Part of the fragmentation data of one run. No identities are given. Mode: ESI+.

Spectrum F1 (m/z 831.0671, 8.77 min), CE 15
peaks <- data.frame(mz = c(84.081, 86.096, 120.082, 129.103, 136.075, 231.832, 527.717, 648.945, 678.040, 685.948, 692.458, 749.558, 765.873, 768.843, 777.414, 777.621, 777.997, 782.961, 789.678, 793.294, 798.544, 802.555, 804.725, 806.939, 808.418, 813.398, 821.026, 828.307),
  relInt = c(75, 62, 100, 88, 56, 82, 52, 71, 52, 92, 69, 63, 63, 52, 58, 83, 94, 55, 81, 56, 54, 88, 67, 63, 52, 69, 54, 53))

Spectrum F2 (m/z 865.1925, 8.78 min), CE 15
peaks <- data.frame(mz = c(57.990, 60.900, 61.016, 73.005, 90.037, 91.074, 95.006, 106.038, 117.122, 120.080, 121.957, 129.102, 149.962, 242.884, 265.934, 755.112, 791.472, 791.809, 804.537, 815.949, 816.173, 820.052, 825.751, 832.739, 836.306, 837.766, 849.053, 858.566),
  relInt = c(60, 52, 89, 87, 67, 100, 75, 85, 74, 56, 90, 60, 64, 63, 83, 56, 64, 79, 56, 60, 97, 67, 82, 69, 75, 57, 99, 62))

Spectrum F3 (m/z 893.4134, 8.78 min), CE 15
peaks <- data.frame(mz = c(70.064, 86.096, 120.080, 129.102, 728.080, 739.919, 768.078, 768.910, 786.420, 792.995, 803.054, 807.498, 824.494, 824.995, 834.247, 844.410, 853.279, 869.532, 870.527, 875.982, 876.515, 879.332, 882.437, 888.136, 890.526, 890.580, 890.738, 891.012),
  relInt = c(50, 45, 83, 87, 41, 52, 42, 49, 47, 52, 58, 75, 51, 46, 46, 41, 45, 52, 45, 83, 42, 100, 41, 90, 48, 42, 46, 51))

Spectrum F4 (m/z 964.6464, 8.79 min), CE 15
peaks <- data.frame(mz = c(120.081, 655.336, 704.531, 751.062, 785.309, 800.428, 801.515, 815.098, 828.734, 840.816, 867.100, 868.872, 884.455, 884.493, 903.809, 904.981, 911.605, 914.992, 916.744, 922.256, 938.148, 941.056, 942.510, 943.540, 952.946, 957.151, 960.267, 961.575),
  relInt = c(44, 47, 60, 86, 47, 42, 80, 49, 65, 83, 58, 42, 43, 100, 46, 65, 61, 48, 50, 61, 44, 48, 57, 85, 54, 54, 50, 54))

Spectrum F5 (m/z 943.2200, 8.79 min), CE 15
peaks <- data.frame(mz = c(86.096, 120.081, 658.065, 717.714, 743.950, 749.581, 806.085, 832.476, 835.976, 862.909, 879.468, 884.065, 884.531, 885.520, 887.661, 893.616, 911.095, 916.466, 916.731, 917.660, 922.879, 923.691, 926.427, 929.147, 930.868, 937.498, 939.068, 939.497),
  relInt = c(56, 52, 83, 85, 57, 54, 45, 58, 60, 42, 47, 64, 80, 44, 57, 49, 65, 53, 43, 44, 83, 42, 45, 42, 60, 71, 42, 100))

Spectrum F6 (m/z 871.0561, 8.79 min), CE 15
peaks <- data.frame(mz = c(70.065, 86.096, 120.081, 627.330, 642.006, 750.361, 755.456, 772.260, 786.402, 789.317, 789.792, 808.911, 809.635, 811.609, 816.901, 817.269, 817.425, 824.431, 824.572, 830.463, 838.374, 839.982, 842.292, 854.493, 858.118, 861.221, 861.953, 869.220),
  relInt = c(58, 66, 92, 40, 55, 38, 67, 70, 59, 38, 39, 49, 46, 50, 48, 100, 43, 39, 38, 53, 41, 47, 71, 87, 80, 45, 63, 54))

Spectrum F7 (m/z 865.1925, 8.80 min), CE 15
peaks <- data.frame(mz = c(86.096, 110.072, 120.082, 129.101, 136.076, 694.755, 698.663, 756.464, 780.243, 788.872, 790.964, 795.961, 800.505, 810.291, 813.104, 824.273, 827.487, 827.974, 828.545, 833.041, 846.292, 848.129, 849.978, 852.442, 859.193, 860.765, 861.131, 861.221),
  relInt = c(35, 37, 41, 50, 48, 40, 53, 30, 45, 100, 37, 40, 43, 58, 37, 43, 39, 47, 33, 33, 39, 41, 29, 49, 34, 38, 38, 60))

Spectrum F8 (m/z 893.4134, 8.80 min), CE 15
peaks <- data.frame(mz = c(84.081, 126.888, 129.102, 136.075, 686.662, 771.407, 776.458, 781.161, 785.952, 790.600, 798.928, 805.760, 807.267, 809.341, 816.109, 818.102, 824.494, 834.209, 851.818, 852.621, 856.497, 869.011, 876.644, 879.438, 881.222, 882.900, 891.500, 891.716),
  relInt = c(60, 100, 94, 77, 47, 77, 45, 80, 53, 54, 52, 52, 67, 53, 52, 59, 46, 70, 54, 45, 60, 54, 44, 50, 57, 74, 65, 47))

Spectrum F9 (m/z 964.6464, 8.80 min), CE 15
peaks <- data.frame(mz = c(84.044, 120.080, 129.103, 136.075, 684.025, 806.540, 817.404, 826.032, 837.760, 848.631, 867.062, 884.182, 891.430, 900.175, 905.467, 929.857, 931.621, 933.941, 934.029, 935.127, 935.619, 944.512, 955.214, 957.531, 957.824, 958.256, 958.973, 961.680),
  relInt = c(38, 43, 37, 42, 48, 35, 41, 90, 49, 36, 34, 51, 38, 35, 35, 63, 40, 39, 42, 49, 55, 37, 100, 42, 35, 62, 41, 35))

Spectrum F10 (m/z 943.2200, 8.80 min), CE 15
peaks <- data.frame(mz = c(756.463, 787.567, 803.461, 807.720, 816.804, 823.236, 844.730, 846.580, 865.492, 868.912, 897.117, 897.940, 906.974, 909.965, 915.439, 917.024, 920.121, 922.132, 922.490, 925.126, 928.034, 931.649, 932.206, 939.115, 939.533, 940.966, 941.562, 941.693),
  relInt = c(46, 80, 40, 56, 48, 50, 54, 47, 39, 41, 58, 48, 38, 40, 42, 68, 63, 58, 38, 48, 41, 44, 42, 40, 77, 49, 86, 100))

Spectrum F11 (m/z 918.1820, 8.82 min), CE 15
peaks <- data.frame(mz = c(52.935, 69.049, 121.035, 262.206, 311.936, 371.690, 798.820, 801.653, 804.859, 810.954, 836.750, 841.509, 842.693, 858.258, 863.529, 865.392, 871.035, 881.992, 885.724, 887.415, 888.544, 892.604, 897.455, 903.233, 904.675, 906.564, 909.903, 915.820),
  relInt = c(76, 53, 53, 79, 65, 88, 100, 46, 53, 56, 60, 45, 48, 60, 45, 48, 53, 92, 45, 66, 81, 63, 81, 54, 79, 65, 50, 86))

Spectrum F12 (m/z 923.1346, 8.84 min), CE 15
peaks <- data.frame(mz = c(70.065, 713.697, 753.089, 766.239, 785.163, 787.915, 790.077, 795.373, 813.651, 816.365, 828.964, 830.505, 851.537, 852.603, 856.604, 862.509, 867.744, 874.549, 875.053, 877.473, 882.667, 885.846, 889.758, 893.211, 898.097, 898.914, 908.640, 916.272),
  relInt = c(58, 47, 46, 52, 52, 45, 65, 85, 63, 45, 59, 63, 77, 100, 54, 45, 78, 45, 69, 87, 54, 54, 66, 64, 77, 53, 59, 50))

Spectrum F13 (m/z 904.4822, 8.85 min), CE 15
peaks <- data.frame(mz = c(84.081, 86.096, 120.081, 136.076, 704.723, 725.328, 738.954, 743.642, 752.455, 798.392, 799.985, 811.498, 832.055, 846.370, 853.325, 854.937, 857.236, 862.094, 863.643, 870.595, 873.868, 879.530, 881.114, 894.258, 894.524, 895.243, 895.495, 899.551),
  relInt = c(44, 64, 69, 41, 43, 37, 59, 39, 37, 37, 44, 60, 41, 79, 54, 39, 57, 67, 43, 65, 59, 39, 41, 43, 62, 38, 100, 55))

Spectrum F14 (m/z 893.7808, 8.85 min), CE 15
peaks <- data.frame(mz = c(84.081, 120.080, 129.102, 136.074, 604.218, 645.597, 747.468, 764.045, 778.758, 786.064, 786.749, 788.866, 801.128, 815.603, 823.794, 839.133, 839.760, 843.260, 866.786, 868.501, 871.359, 873.160, 881.018, 887.758, 890.351, 890.659, 891.085, 891.778),
  relInt = c(74, 79, 93, 56, 49, 44, 52, 68, 54, 85, 45, 62, 100, 66, 53, 54, 63, 53, 42, 75, 44, 66, 60, 52, 47, 50, 45, 43))

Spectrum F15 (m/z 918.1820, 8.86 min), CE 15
peaks <- data.frame(mz = c(86.097, 120.081, 136.075, 729.507, 761.883, 798.300, 818.033, 825.391, 826.005, 826.117, 835.108, 857.159, 859.572, 859.836, 866.172, 867.949, 873.698, 874.601, 879.826, 885.851, 887.380, 887.965, 891.203, 891.614, 905.382, 910.185, 914.949, 916.267),
  relInt = c(42, 48, 43, 38, 61, 36, 47, 42, 46, 52, 45, 42, 43, 68, 38, 45, 46, 57, 52, 62, 45, 43, 35, 52, 76, 36, 36, 100))

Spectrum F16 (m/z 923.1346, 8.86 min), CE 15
peaks <- data.frame(mz = c(84.081, 86.096, 120.079, 129.102, 658.102, 681.998, 684.531, 750.318, 750.739, 766.408, 775.408, 785.097, 792.796, 832.006, 840.808, 853.579, 856.791, 858.407, 867.531, 877.020, 878.976, 888.181, 888.308, 898.184, 910.090, 910.129, 912.016, 918.519),
  relInt = c(36, 48, 38, 38, 33, 34, 60, 70, 36, 42, 35, 36, 35, 32, 68, 91, 36, 32, 33, 46, 67, 100, 36, 38, 32, 35, 64, 50))

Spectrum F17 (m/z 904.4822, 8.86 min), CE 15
peaks <- data.frame(mz = c(86.096, 120.082, 129.101, 710.306, 742.866, 771.311, 796.330, 797.897, 805.293, 807.546, 821.930, 823.336, 823.942, 826.345, 828.769, 845.501, 857.921, 858.222, 867.398, 873.012, 874.733, 879.624, 882.219, 893.862, 899.077, 900.744, 900.893, 902.806),
  relInt = c(79, 45, 64, 50, 93, 58, 100, 57, 87, 72, 81, 50, 47, 42, 44, 55, 56, 62, 44, 42, 43, 65, 72, 62, 42, 70, 49, 45))

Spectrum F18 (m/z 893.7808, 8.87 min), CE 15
peaks <- data.frame(mz = c(86.097, 110.071, 120.080, 129.102, 747.152, 752.564, 785.983, 796.788, 803.322, 832.483, 836.035, 850.670, 855.605, 866.032, 866.920, 869.378, 869.947, 870.572, 879.740, 880.674, 882.115, 882.771, 883.267, 885.000, 885.701, 886.163, 888.273, 893.785),
  relInt = c(61, 44, 47, 57, 56, 100, 73, 42, 48, 43, 90, 44, 43, 34, 47, 38, 46, 54, 48, 44, 42, 46, 46, 52, 33, 33, 48, 66))

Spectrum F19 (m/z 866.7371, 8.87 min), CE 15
peaks <- data.frame(mz = c(86.095, 120.082, 129.103, 665.333, 679.071, 723.368, 725.052, 731.371, 748.393, 765.678, 790.397, 804.657, 807.002, 809.926, 815.301, 818.314, 820.441, 821.431, 827.971, 834.487, 840.314, 844.260, 852.140, 854.536, 855.688, 860.959, 862.412, 862.533),
  relInt = c(64, 77, 76, 50, 61, 46, 51, 50, 73, 100, 86, 55, 48, 46, 81, 81, 47, 86, 64, 46, 71, 60, 53, 65, 61, 46, 46, 52))

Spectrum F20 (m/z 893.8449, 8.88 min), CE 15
peaks <- data.frame(mz = c(58.069, 72.888, 77.923, 78.940, 84.081, 120.081, 124.849, 129.101, 745.110, 767.365, 788.071, 800.723, 827.228, 831.607, 837.375, 840.416, 848.303, 859.308, 864.176, 866.226, 868.876, 869.070, 871.078, 874.329, 880.156, 880.563, 881.520, 889.830),
  relInt = c(63, 57, 54, 62, 59, 50, 80, 61, 67, 55, 50, 50, 97, 52, 77, 100, 60, 81, 76, 96, 79, 60, 51, 58, 62, 63, 56, 54))

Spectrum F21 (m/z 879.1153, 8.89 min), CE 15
peaks <- data.frame(mz = c(86.096, 120.080, 129.103, 136.076, 153.939, 663.627, 706.925, 733.835, 740.655, 754.883, 756.447, 764.945, 768.276, 784.732, 786.983, 788.192, 813.669, 813.999, 837.939, 839.849, 848.885, 856.374, 858.187, 862.531, 863.455, 870.535, 870.722, 876.929),
  relInt = c(56, 59, 52, 45, 36, 38, 36, 77, 42, 47, 65, 47, 38, 47, 40, 44, 38, 100, 42, 66, 70, 47, 45, 57, 44, 51, 45, 70))

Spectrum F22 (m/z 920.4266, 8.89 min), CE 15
peaks <- data.frame(mz = c(84.081, 120.081, 136.075, 777.533, 801.561, 801.734, 830.973, 840.844, 843.101, 853.096, 864.044, 866.263, 871.190, 873.491, 883.937, 900.147, 901.130, 902.701, 903.361, 904.086, 906.217, 911.152, 911.884, 913.305, 914.012, 917.675, 918.612, 918.730),
  relInt = c(55, 45, 37, 51, 37, 87, 51, 34, 35, 45, 57, 62, 51, 34, 36, 37, 41, 69, 46, 77, 100, 48, 57, 60, 36, 46, 84, 35))

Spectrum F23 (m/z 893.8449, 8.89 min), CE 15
peaks <- data.frame(mz = c(84.081, 86.097, 120.080, 129.102, 136.076, 713.468, 717.931, 751.976, 790.138, 790.211, 838.314, 848.848, 851.069, 852.445, 856.316, 860.041, 863.153, 870.220, 871.914, 875.259, 885.696, 886.733, 887.953, 889.123, 889.887, 891.419, 891.778, 891.892),
  relInt = c(100, 86, 52, 100, 54, 47, 48, 97, 59, 48, 46, 77, 45, 71, 60, 46, 47, 67, 66, 57, 96, 53, 67, 48, 47, 68, 71, 46))

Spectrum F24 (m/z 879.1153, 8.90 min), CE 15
peaks <- data.frame(mz = c(70.065, 86.095, 120.080, 129.102, 643.646, 715.767, 727.088, 762.360, 767.905, 774.910, 778.312, 784.239, 790.554, 795.723, 797.966, 813.739, 818.414, 834.221, 837.703, 843.944, 849.915, 853.837, 857.081, 859.266, 863.063, 869.503, 874.659, 875.446),
  relInt = c(59, 53, 67, 89, 100, 38, 46, 58, 69, 49, 66, 42, 73, 39, 47, 50, 53, 76, 57, 41, 54, 39, 44, 82, 40, 60, 44, 46))

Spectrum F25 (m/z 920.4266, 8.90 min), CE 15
peaks <- data.frame(mz = c(86.096, 120.080, 129.102, 714.192, 729.194, 738.438, 742.266, 743.160, 748.744, 760.786, 767.925, 779.700, 789.534, 808.084, 815.500, 834.763, 838.081, 844.278, 870.482, 890.606, 890.809, 895.507, 896.387, 903.437, 905.783, 913.810, 916.812, 917.240),
  relInt = c(48, 46, 43, 56, 64, 40, 45, 35, 35, 100, 34, 33, 35, 54, 48, 97, 48, 39, 42, 35, 80, 34, 70, 50, 36, 37, 54, 42))

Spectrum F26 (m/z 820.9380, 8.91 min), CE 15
peaks <- data.frame(mz = c(84.080, 86.097, 110.072, 120.079, 129.103, 136.075, 137.985, 258.747, 671.695, 690.877, 719.385, 722.441, 735.839, 741.812, 746.792, 760.038, 773.335, 777.991, 789.118, 790.600, 798.115, 798.170, 798.908, 807.914, 815.106, 817.339, 817.550, 819.291),
  relInt = c(57, 52, 42, 37, 100, 48, 46, 83, 34, 43, 43, 69, 40, 36, 44, 42, 54, 45, 74, 35, 37, 45, 54, 45, 56, 35, 34, 60))

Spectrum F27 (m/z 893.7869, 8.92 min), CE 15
peaks <- data.frame(mz = c(70.056, 107.093, 129.102, 751.820, 761.058, 770.510, 781.708, 787.224, 800.762, 817.681, 822.339, 834.593, 843.215, 851.998, 854.659, 855.618, 859.498, 861.644, 864.349, 865.157, 872.588, 876.071, 882.198, 885.871, 886.951, 889.706, 891.676, 892.039),
  relInt = c(66, 63, 79, 84, 61, 62, 100, 93, 50, 69, 54, 67, 68, 58, 68, 82, 66, 52, 90, 65, 87, 66, 73, 64, 68, 95, 55, 77))

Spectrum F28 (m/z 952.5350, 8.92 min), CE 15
peaks <- data.frame(mz = c(86.096, 120.080, 129.101, 344.722, 726.831, 768.788, 801.155, 819.038, 820.314, 828.657, 865.978, 876.858, 888.651, 890.889, 915.156, 917.710, 919.427, 919.895, 925.138, 938.156, 938.496, 939.648, 941.453, 941.776, 944.642, 949.026, 950.142, 950.312),
  relInt = c(63, 60, 71, 44, 57, 47, 60, 45, 89, 87, 95, 52, 61, 47, 49, 57, 86, 56, 59, 53, 52, 70, 45, 49, 52, 100, 60, 63))

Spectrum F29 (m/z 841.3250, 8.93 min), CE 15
peaks <- data.frame(mz = c(70.065, 84.044, 84.081, 86.097, 110.070, 120.081, 129.102, 136.077, 708.480, 717.428, 717.926, 739.821, 741.611, 761.401, 764.504, 774.466, 788.464, 793.013, 796.754, 797.183, 805.442, 805.907, 816.629, 819.835, 824.228, 833.424, 834.618, 836.641),
  relInt = c(57, 64, 100, 80, 57, 62, 78, 77, 80, 68, 59, 54, 58, 56, 74, 59, 92, 53, 62, 54, 56, 63, 77, 93, 70, 53, 74, 67))

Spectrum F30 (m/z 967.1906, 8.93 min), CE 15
peaks <- data.frame(mz = c(86.096, 120.081, 717.836, 801.954, 833.963, 836.717, 854.509, 861.747, 863.088, 865.935, 875.084, 882.368, 884.797, 901.557, 916.299, 918.298, 922.642, 937.415, 937.525, 939.594, 944.169, 946.493, 946.756, 953.773, 955.422, 960.233, 963.797, 964.061),
  relInt = c(49, 44, 46, 42, 100, 62, 60, 44, 43, 56, 80, 43, 57, 42, 52, 46, 74, 51, 43, 67, 47, 50, 79, 55, 42, 42, 57, 43))

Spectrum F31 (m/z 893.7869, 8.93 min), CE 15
peaks <- data.frame(mz = c(86.096, 120.082, 129.103, 628.308, 763.936, 806.112, 821.349, 821.738, 822.038, 824.403, 824.492, 828.139, 850.765, 866.205, 868.690, 873.039, 873.680, 884.080, 887.158, 888.585, 888.760, 888.853, 890.405, 890.445, 890.518, 891.049, 891.533, 893.796),
  relInt = c(42, 100, 84, 42, 55, 52, 41, 55, 62, 46, 50, 59, 85, 74, 47, 49, 48, 45, 40, 49, 44, 51, 61, 85, 53, 49, 43, 59))

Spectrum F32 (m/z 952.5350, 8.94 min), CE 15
peaks <- data.frame(mz = c(120.081, 129.103, 726.367, 746.769, 797.607, 829.444, 868.275, 877.823, 878.547, 885.216, 897.080, 902.382, 906.080, 910.007, 914.460, 925.358, 925.870, 929.117, 932.473, 933.768, 934.728, 944.468, 948.559, 948.630, 949.437, 949.643, 949.691, 951.017),
  relInt = c(49, 36, 31, 46, 31, 41, 32, 43, 28, 33, 45, 72, 35, 35, 47, 32, 31, 31, 31, 48, 29, 28, 100, 36, 31, 53, 33, 46))

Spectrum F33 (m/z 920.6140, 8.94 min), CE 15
peaks <- data.frame(mz = c(733.089, 763.466, 773.905, 775.488, 782.309, 793.618, 794.427, 800.452, 808.142, 816.435, 848.338, 854.645, 862.065, 863.940, 868.207, 874.223, 881.338, 887.038, 888.842, 891.057, 894.419, 895.708, 904.816, 906.063, 910.554, 917.706, 918.952, 919.098),
  relInt = c(46, 43, 34, 39, 39, 59, 39, 83, 73, 39, 40, 56, 39, 60, 37, 38, 57, 41, 100, 34, 36, 50, 38, 36, 39, 88, 35, 74))

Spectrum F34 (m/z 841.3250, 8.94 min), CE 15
peaks <- data.frame(mz = c(84.044, 84.080, 86.096, 120.080, 129.102, 136.075, 749.879, 768.420, 774.246, 783.604, 790.684, 799.937, 804.754, 810.262, 814.316, 818.421, 819.854, 820.972, 823.684, 823.775, 825.018, 826.153, 828.224, 828.636, 829.733, 832.619, 836.401, 839.488),
  relInt = c(44, 38, 59, 70, 65, 69, 30, 72, 81, 40, 30, 100, 35, 52, 39, 51, 57, 38, 29, 50, 41, 30, 30, 35, 30, 51, 60, 35))

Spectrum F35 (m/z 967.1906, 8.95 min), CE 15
peaks <- data.frame(mz = c(136.075, 716.276, 770.344, 823.640, 833.966, 840.147, 870.559, 873.756, 876.586, 878.349, 892.952, 893.855, 899.455, 906.082, 915.728, 923.876, 924.406, 925.331, 931.911, 939.876, 946.205, 947.630, 948.929, 956.406, 959.063, 962.471, 963.039, 965.295),
  relInt = c(47, 72, 100, 61, 66, 77, 49, 51, 66, 54, 45, 54, 64, 48, 66, 57, 45, 49, 62, 44, 50, 45, 54, 60, 56, 50, 68, 78))

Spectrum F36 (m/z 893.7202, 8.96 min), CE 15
peaks <- data.frame(mz = c(56.984, 60.972, 72.058, 77.900, 129.103, 156.072, 166.152, 693.235, 716.654, 757.793, 768.990, 774.831, 779.473, 785.637, 809.672, 812.538, 813.781, 821.258, 827.830, 843.292, 846.325, 849.122, 856.558, 871.391, 885.784, 888.906, 891.534, 891.846),
  relInt = c(75, 56, 44, 51, 91, 75, 44, 65, 65, 100, 46, 56, 69, 69, 96, 78, 76, 76, 64, 53, 51, 45, 50, 61, 51, 65, 53, 51))

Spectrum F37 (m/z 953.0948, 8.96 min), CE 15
peaks <- data.frame(mz = c(84.081, 86.097, 120.080, 129.102, 743.883, 776.187, 862.596, 862.653, 871.420, 898.505, 901.331, 901.424, 917.882, 924.115, 929.685, 936.931, 937.434, 938.783, 944.891, 944.919, 949.735, 950.879, 950.971, 951.004, 951.268, 951.367, 951.523, 953.101),
  relInt = c(30, 68, 42, 34, 33, 31, 63, 31, 31, 55, 46, 30, 41, 31, 87, 41, 30, 30, 30, 42, 30, 44, 41, 100, 43, 57, 38, 41))

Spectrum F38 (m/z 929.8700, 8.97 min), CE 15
peaks <- data.frame(mz = c(120.081, 206.918, 729.531, 808.736, 814.586, 815.068, 831.031, 838.545, 840.109, 853.612, 860.609, 861.728, 863.076, 867.917, 870.540, 885.061, 887.373, 896.764, 897.088, 898.241, 912.086, 920.340, 923.956, 924.814, 925.086, 925.224, 925.950, 926.881),
  relInt = c(43, 32, 31, 47, 31, 33, 31, 45, 45, 45, 30, 66, 38, 37, 33, 46, 47, 41, 100, 34, 43, 36, 54, 31, 31, 46, 67, 35))

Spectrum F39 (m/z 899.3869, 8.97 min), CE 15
peaks <- data.frame(mz = c(70.065, 120.080, 136.075, 188.045, 680.409, 761.120, 768.934, 778.338, 789.232, 789.838, 800.049, 802.326, 816.102, 825.269, 840.899, 841.706, 849.977, 853.286, 862.036, 865.015, 866.791, 868.523, 883.090, 886.419, 886.645, 891.337, 893.643, 897.776),
  relInt = c(57, 56, 50, 96, 100, 54, 64, 58, 46, 66, 64, 72, 54, 45, 81, 56, 79, 53, 62, 47, 44, 62, 64, 71, 44, 53, 94, 55))

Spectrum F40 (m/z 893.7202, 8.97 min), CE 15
peaks <- data.frame(mz = c(86.097, 120.080, 129.102, 136.076, 774.812, 780.143, 793.948, 797.603, 827.906, 836.828, 841.053, 841.367, 842.981, 849.963, 853.230, 854.803, 862.054, 879.765, 880.410, 880.505, 883.660, 884.557, 885.247, 885.685, 886.379, 891.727, 892.153, 893.717),
  relInt = c(43, 47, 58, 36, 36, 36, 57, 38, 45, 33, 71, 39, 73, 35, 100, 39, 48, 43, 32, 45, 32, 32, 48, 39, 46, 74, 33, 85))

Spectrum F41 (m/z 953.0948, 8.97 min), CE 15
peaks <- data.frame(mz = c(129.102, 815.915, 817.802, 824.503, 825.006, 836.470, 838.622, 854.065, 877.941, 879.546, 894.792, 897.756, 897.829, 905.473, 917.213, 919.774, 931.132, 932.178, 934.529, 935.289, 937.129, 937.404, 939.430, 947.562, 948.667, 949.230, 950.903, 951.124),
  relInt = c(74, 40, 35, 33, 36, 44, 32, 44, 65, 44, 31, 34, 32, 42, 33, 48, 65, 45, 34, 73, 74, 34, 53, 37, 70, 36, 100, 64))

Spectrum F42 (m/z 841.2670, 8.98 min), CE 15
peaks <- data.frame(mz = c(70.065, 84.081, 86.096, 120.081, 129.102, 136.076, 157.097, 699.381, 700.807, 706.602, 720.332, 720.562, 724.254, 750.039, 789.449, 790.338, 795.894, 798.400, 805.279, 808.017, 808.577, 808.671, 824.997, 830.607, 837.169, 838.103, 838.649, 838.679),
  relInt = c(43, 100, 72, 82, 66, 72, 39, 56, 40, 38, 37, 39, 41, 42, 51, 52, 65, 41, 58, 40, 64, 43, 40, 57, 70, 82, 65, 56))

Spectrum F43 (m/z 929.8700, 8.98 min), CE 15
peaks <- data.frame(mz = c(120.081, 129.102, 667.477, 686.603, 724.563, 793.772, 796.853, 801.118, 805.000, 810.702, 822.723, 827.150, 840.099, 850.301, 867.441, 873.799, 879.183, 886.685, 892.547, 892.636, 897.369, 898.624, 904.958, 910.202, 918.029, 920.940, 922.181, 929.876),
  relInt = c(78, 65, 62, 73, 72, 47, 67, 78, 57, 75, 56, 62, 69, 100, 62, 61, 60, 50, 91, 64, 59, 74, 61, 71, 77, 59, 81, 61))

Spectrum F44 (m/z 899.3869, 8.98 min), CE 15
peaks <- data.frame(mz = c(84.081, 120.079, 129.101, 136.075, 718.094, 784.894, 785.133, 798.869, 809.599, 813.098, 817.630, 825.530, 843.123, 846.081, 848.157, 858.608, 860.152, 867.077, 871.446, 875.240, 878.647, 880.679, 883.518, 884.311, 885.127, 887.031, 887.475, 897.800),
  relInt = c(41, 46, 44, 43, 38, 44, 40, 59, 55, 43, 40, 43, 48, 38, 100, 43, 39, 44, 73, 56, 39, 39, 44, 95, 48, 40, 40, 38))

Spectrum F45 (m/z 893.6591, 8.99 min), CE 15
peaks <- data.frame(mz = c(51.985, 56.976, 58.924, 70.985, 78.100, 85.093, 126.161, 703.388, 754.374, 773.275, 778.214, 782.951, 808.178, 815.048, 826.198, 832.272, 845.892, 852.767, 855.055, 860.966, 866.257, 873.576, 876.102, 876.661, 884.448, 890.842, 891.219, 891.333),
  relInt = c(43, 40, 44, 55, 86, 54, 56, 37, 61, 41, 45, 42, 38, 62, 50, 37, 39, 56, 66, 47, 42, 51, 44, 100, 76, 42, 84, 50))

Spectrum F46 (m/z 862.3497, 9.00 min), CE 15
peaks <- data.frame(mz = c(84.081, 86.096, 120.081, 129.103, 136.077, 174.159, 694.602, 714.894, 721.797, 745.342, 759.709, 767.843, 775.470, 787.319, 793.347, 807.831, 822.219, 832.272, 837.835, 840.239, 845.572, 846.284, 851.592, 853.045, 853.344, 855.470, 855.854, 857.394),
  relInt = c(40, 54, 60, 35, 43, 79, 81, 40, 39, 42, 43, 38, 53, 57, 54, 38, 35, 35, 54, 40, 37, 40, 38, 35, 37, 100, 39, 41))

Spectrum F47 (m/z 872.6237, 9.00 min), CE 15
peaks <- data.frame(mz = c(120.080, 633.870, 656.552, 657.149, 720.163, 743.994, 759.689, 766.039, 773.833, 780.620, 787.646, 804.550, 809.194, 814.422, 815.357, 817.683, 821.854, 836.651, 845.747, 854.030, 855.547, 856.854, 864.630, 865.177, 865.196, 865.554, 865.904, 870.940),
  relInt = c(68, 71, 50, 58, 45, 100, 58, 71, 52, 58, 55, 42, 56, 44, 46, 45, 43, 100, 44, 60, 61, 45, 77, 73, 54, 43, 45, 88))

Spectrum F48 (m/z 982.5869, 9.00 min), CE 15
peaks <- data.frame(mz = c(129.102, 784.203, 811.989, 820.327, 849.265, 850.186, 863.299, 869.783, 898.156, 911.975, 915.137, 922.145, 936.965, 936.996, 939.531, 952.912, 955.180, 957.699, 961.474, 965.836, 966.834, 967.361, 967.778, 971.095, 971.236, 973.806, 974.439, 977.078),
  relInt = c(54, 81, 46, 45, 52, 42, 47, 43, 81, 45, 56, 96, 68, 44, 55, 90, 66, 46, 54, 50, 49, 67, 100, 43, 41, 50, 56, 53))

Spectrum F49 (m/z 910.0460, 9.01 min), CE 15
peaks <- data.frame(mz = c(70.065, 86.096, 129.103, 693.873, 759.077, 795.056, 803.371, 812.471, 813.992, 840.758, 841.229, 846.176, 848.071, 855.718, 856.870, 866.289, 872.385, 875.745, 876.059, 888.162, 893.877, 896.699, 901.266, 901.529, 903.106, 904.410, 906.568, 908.218),
  relInt = c(34, 40, 37, 37, 39, 72, 46, 36, 43, 37, 35, 42, 46, 86, 52, 38, 43, 37, 33, 37, 48, 37, 44, 39, 59, 100, 45, 46))

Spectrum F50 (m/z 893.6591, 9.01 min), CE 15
peaks <- data.frame(mz = c(84.081, 86.096, 120.080, 129.102, 717.433, 817.446, 827.486, 832.275, 837.289, 843.064, 844.265, 856.858, 867.447, 870.050, 871.827, 874.474, 877.156, 880.186, 882.154, 883.517, 884.674, 885.893, 887.329, 887.688, 887.774, 891.582, 891.725, 893.670),
  relInt = c(70, 79, 75, 100, 43, 49, 48, 75, 45, 56, 47, 48, 63, 46, 76, 51, 47, 63, 83, 53, 47, 78, 54, 54, 53, 77, 89, 46))

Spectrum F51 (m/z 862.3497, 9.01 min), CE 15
peaks <- data.frame(mz = c(70.065, 84.080, 120.081, 129.102, 136.077, 622.748, 707.360, 767.401, 774.252, 778.786, 785.656, 791.558, 792.865, 804.695, 812.244, 814.417, 822.828, 824.355, 824.936, 826.117, 834.758, 847.971, 849.529, 850.275, 853.465, 858.030, 859.234, 859.707),
  relInt = c(51, 72, 67, 53, 71, 70, 68, 53, 44, 93, 73, 71, 42, 56, 51, 49, 42, 100, 98, 46, 50, 48, 58, 47, 49, 70, 43, 91))

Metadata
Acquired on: Waters SYNAPT G2-S
